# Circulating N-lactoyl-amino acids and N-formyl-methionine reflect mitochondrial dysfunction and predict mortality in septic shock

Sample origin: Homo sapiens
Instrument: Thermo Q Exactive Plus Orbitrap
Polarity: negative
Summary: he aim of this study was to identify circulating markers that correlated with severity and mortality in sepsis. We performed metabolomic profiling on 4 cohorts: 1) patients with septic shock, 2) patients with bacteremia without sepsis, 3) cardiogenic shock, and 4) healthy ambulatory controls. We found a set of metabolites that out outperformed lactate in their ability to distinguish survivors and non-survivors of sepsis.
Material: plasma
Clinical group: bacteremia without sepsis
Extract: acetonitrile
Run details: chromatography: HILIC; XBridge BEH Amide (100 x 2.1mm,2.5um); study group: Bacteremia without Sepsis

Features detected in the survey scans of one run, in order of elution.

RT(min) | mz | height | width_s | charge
5.48 | 644.800 | 8.9e4 | 13 | -
5.48 | 113.001 | 7.9e4 | 9 | -
5.50 | 335.930 | 7.6e5 | 10 | 1
5.50 | 97.977 | 5.0e5 | 12 | -
5.50 | 550.878 | 4.8e5 | 12 | 1
5.50 | 454.919 | 4.1e5 | 10 | -
5.50 | 256.947 | 3.8e5 | 15 | -
5.50 | 433.906 | 3.2e5 | 9 | -
5.50 | 143.970 | 2.6e5 | 9 | -
5.50 | 160.968 | 2.0e5 | 16 | -
5.50 | 205.989 | 1.7e5 | 5 | -
5.50 | 187.109 | 1.1e5 | 5 | -
5.50 | 788.764 | 8.7e4 | 8 | -
5.50 | 435.904 | 7.8e4 | 7 | -
5.50 | 188.999 | 7.3e4 | 9 | -
5.52 | 130.051 | 7.1e5 | 7 | -
5.52 | 141.974 | 4.4e5 | 14 | -
5.52 | 157.003 | 3.6e5 | 10 | -
5.52 | 157.019 | 2.9e5 | 8 | -
5.52 | 228.028 | 2.6e5 | 7 | -
5.52 | 244.994 | 2.5e5 | 6 | -
5.52 | 442.946 | 2.0e5 | 5 | -
5.52 | 352.963 | 1.9e5 | 10 | -
5.52 | 675.902 | 1.6e5 | 5 | -
5.52 | 620.870 | 1.5e5 | 6 | -
5.52 | 680.912 | 1.4e5 | 5 | -
5.52 | 386.961 | 1.3e5 | 6 | -
5.52 | 388.978 | 1.1e5 | 5 | -
5.52 | 258.964 | 1.0e5 | 8 | -
5.52 | 271.030 | 9.2e4 | 5 | -
5.52 | 122.960 | 8.3e4 | 13 | -
5.54 | 316.031 | 6.4e5 | 5 | -
5.54 | 511.985 | 5.4e5 | 5 | -
5.54 | 170.033 | 5.3e5 | 5 | -
5.54 | 175.012 | 5.2e5 | 6 | -
5.54 | 191.007 | 5.2e5 | 7 | -
5.54 | 157.001 | 4.8e5 | 12 | -
5.54 | 217.051 | 4.7e5 | 5 | -
5.54 | 612.972 | 4.4e5 | 5 | -
5.54 | 289.003 | 4.3e5 | 6 | -
5.54 | 678.912 | 4.1e5 | 6 | -
5.54 | 326.940 | 4.0e5 | 5 | -
5.54 | 577.925 | 3.9e5 | 6 | 1
5.54 | 339.961 | 3.6e5 | 5 | -
5.54 | 205.090 | 3.4e5 | 3 | -
5.54 | 147.017 | 3.4e5 | 6 | -
5.54 | 538.925 | 3.3e5 | 6 | -
5.54 | 92.048 | 3.1e5 | 6 | -
5.54 | 484.938 | 3.1e5 | 5 | -
5.54 | 170.043 | 2.9e5 | 6 | -
5.54 | 516.992 | 2.9e5 | 5 | -
5.54 | 419.016 | 2.9e5 | 5 | -
5.54 | 424.917 | 2.8e5 | 6 | -
5.54 | 344.969 | 2.8e5 | 5 | -
5.54 | 437.938 | 2.5e5 | 5 | -
5.54 | 169.002 | 2.5e5 | 6 | -
5.54 | 190.024 | 2.4e5 | 5 | -
5.54 | 219.038 | 2.3e5 | 6 | -
5.54 | 609.962 | 2.2e5 | 5 | -
5.54 | 187.997 | 1.9e5 | 6 | -
5.54 | 285.992 | 1.8e5 | 5 | -
5.54 | 486.955 | 1.7e5 | 5 | -
5.54 | 119.045 | 1.7e5 | 5 | -
5.54 | 172.001 | 1.7e5 | 10 | -
5.54 | 522.894 | 1.6e5 | 6 | -
5.54 | 582.914 | 1.5e5 | 6 | -
5.54 | 293.919 | 1.5e5 | 12 | -
5.54 | 816.825 | 1.4e5 | 5 | -
5.54 | 89.038 | 1.4e5 | 6 | -
5.54 | 540.923 | 1.3e5 | 6 | -
5.54 | 144.007 | 1.3e5 | 6 | -
5.54 | 323.930 | 1.3e5 | 6 | -
5.54 | 369.007 | 1.3e5 | 5 | -
5.54 | 513.983 | 1.1e5 | 5 | -
5.54 | 375.008 | 1.1e5 | 5 | -
5.54 | 139.000 | 1.0e5 | 15 | -
5.54 | 258.945 | 7.0e4 | 13 | -
5.54 | 199.171 | 6.4e4 | 12 | -
5.56 | 263.095 | 7.5e5 | 5 | -
5.56 | 119.017 | 7.5e5 | 8 | -
5.56 | 257.066 | 5.9e5 | 5 | -
5.56 | 326.016 | 4.6e5 | 6 | -
5.56 | 423.994 | 4.2e5 | 5 | -
5.56 | 274.124 | 2.9e5 | 7 | -
5.56 | 718.848 | 2.2e5 | 6 | -
5.56 | 329.035 | 1.9e5 | 5 | -
5.56 | 521.970 | 1.8e5 | 5 | -
5.56 | 222.048 | 1.8e5 | 6 | -
5.56 | 270.130 | 1.1e5 | 6 | -
5.56 | 356.923 | 1.0e5 | 12 | -
5.56 | 589.838 | 1.0e5 | 13 | -
5.56 | 453.906 | 8.8e4 | 12 | -
5.56 | 156.012 | 6.8e4 | 9 | -
5.58 | 277.134 | 7.6e5 | 9 | -
5.58 | 157.014 | 4.7e5 | 10 | -
5.58 | 268.104 | 3.9e5 | 9 | -
5.58 | 168.018 | 2.2e5 | 6 | -
5.58 | 427.012 | 2.0e5 | 5 | -
5.58 | 140.979 | 1.7e5 | 14 | -
5.58 | 139.994 | 1.5e5 | 17 | -
5.58 | 213.039 | 1.3e5 | 6 | -
5.58 | 363.972 | 1.3e5 | 5 | -
5.58 | 159.973 | 1.1e5 | 16 | -
5.58 | 267.090 | 1.0e5 | 16 | -
5.58 | 223.082 | 8.8e4 | 8 | -
5.58 | 90.010 | 8.7e4 | 35 | -
5.58 | 168.078 | 8.2e4 | 8 | -
5.58 | 276.131 | 7.2e4 | 7 | -
5.60 | 296.901 | 5.7e5 | 15 | -
5.60 | 116.960 | 3.2e5 | 7 | -
5.60 | 238.093 | 2.9e5 | 6 | -
5.60 | 211.075 | 1.6e5 | 7 | -
5.60 | 448.847 | 1.6e5 | 18 | -
5.60 | 229.085 | 1.3e5 | 7 | -
5.60 | 144.067 | 8.7e4 | 4 | -
5.60 | 192.957 | 7.0e4 | 7 | -
5.60 | 134.047 | 5.8e4 | 7 | -
5.60 | 132.020 | 3.8e4 | 7 | -
5.62 | 252.893 | 4.5e5 | 9 | -
5.62 | 94.981 | 3.0e5 | 5 | -
5.62 | 105.019 | 2.8e5 | 5 | -
5.62 | 350.869 | 2.4e5 | 9 | -
5.62 | 115.051 | 1.8e5 | 5 | -
5.62 | 394.859 | 1.4e5 | 7 | -
5.62 | 265.075 | 1.3e5 | 18 | -
5.62 | 255.110 | 1.1e5 | 5 | -
5.62 | 254.891 | 1.0e5 | 7 | -
5.62 | 109.041 | 8.6e4 | 15 | -
5.62 | 97.965 | 8.4e4 | 12 | -
5.62 | 120.017 | 7.3e4 | 5 | -
5.62 | 142.051 | 6.5e4 | 7 | -
5.62 | 120.020 | 6.5e4 | 5 | -
5.62 | 141.955 | 6.2e4 | 7 | -
5.62 | 450.845 | 4.6e4 | 5 | -
5.62 | 628.769 | 4.2e4 | 5 | -
5.62 | 94.005 | 4.1e4 | 6 | -
5.64 | 248.065 | 6.4e5 | 5 | -
5.64 | 173.093 | 5.8e5 | 6 | -
5.64 | 191.056 | 4.7e5 | 6 | -
5.64 | 191.020 | 3.3e5 | 6 | -
5.64 | 72.993 | 2.8e5 | 8 | -
5.64 | 129.019 | 2.5e5 | 7 | -
5.64 | 193.035 | 1.8e5 | 6 | -
5.64 | 139.897 | 1.7e5 | 4 | -
5.64 | 147.030 | 1.5e5 | 6 | -
5.64 | 296.882 | 1.3e5 | 19 | -
5.64 | 157.123 | 9.2e4 | 6 | -
5.64 | 155.046 | 8.1e4 | 5 | -
5.64 | 114.936 | 7.2e4 | 6 | -
5.64 | 352.867 | 6.8e4 | 5 | -
5.64 | 214.960 | 6.3e4 | 6 | -
5.64 | 293.176 | 5.1e4 | 6 | -
5.64 | 122.036 | 4.5e4 | 7 | -
5.64 | 92.975 | 4.4e4 | 5 | -
5.64 | 112.040 | 3.4e4 | 5 | -
5.66 | 199.001 | 7.0e5 | 5 | -
5.66 | 105.019 | 6.9e5 | 5 | -
5.66 | 327.153 | 6.3e5 | 5 | -
5.66 | 218.007 | 6.0e5 | 5 | -
5.66 | 212.160 | 4.5e5 | 5 | -
5.66 | 236.861 | 4.2e5 | 6 | -
5.66 | 318.096 | 3.5e5 | 5 | -
5.66 | 160.949 | 3.4e5 | 6 | -
5.66 | 203.104 | 2.8e5 | 5 | -
5.66 | 334.838 | 2.1e5 | 6 | -
5.66 | 95.986 | 1.9e5 | 6 | -
5.66 | 196.926 | 1.9e5 | 19 | -
5.66 | 150.023 | 1.2e5 | 6 | -
5.66 | 253.984 | 1.1e5 | 5 | -
5.66 | 84.009 | 1.0e5 | 6 | -
5.66 | 72.970 | 1.0e5 | 5 | -
5.66 | 155.012 | 9.9e4 | 5 | -
5.66 | 154.062 | 8.5e4 | 6 | -
5.66 | 238.859 | 8.5e4 | 6 | -
5.66 | 110.036 | 3.7e4 | 5 | -
5.66 | 145.062 | 3.2e4 | 5 | -
5.68 | 174.017 | 5.7e5 | 5 | -
5.68 | 117.019 | 4.5e5 | 6 | -
5.68 | 93.010 | 1.3e5 | 36 | -
5.68 | 106.041 | 7.1e4 | 7 | -
5.72 | 196.983 | 5.7e5 | 5 | -
5.72 | 118.041 | 3.5e5 | 5 | -
5.74 | 672.971 | 6.8e5 | 7 | -
5.74 | 590.967 | 6.0e5 | 7 | -
5.74 | 524.996 | 4.3e5 | 5 | -
5.74 | 255.056 | 3.5e5 | 5 | -
5.74 | 419.063 | 2.9e5 | 8 | -
5.75 | 754.973 | 3.6e5 | 8 | -
5.75 | 836.976 | 3.3e5 | 8 | -
5.75 | 280.030 | 3.2e5 | 5 | -
5.75 | 198.027 | 2.8e5 | 8 | -
5.75 | 226.028 | 2.5e5 | 7 | -
5.77 | 650.054 | 7.1e5 | 6 | -
5.77 | 566.043 | 5.3e5 | 5 | -
5.77 | 732.056 | 4.2e5 | 6 | -
5.77 | 648.046 | 2.9e5 | 6 | -
5.77 | 108.007 | 2.5e5 | 6 | -
5.77 | 334.050 | 2.2e5 | 7 | -
5.77 | 444.036 | 2.2e5 | 6 | -
5.77 | 501.066 | 2.0e5 | 7 | -
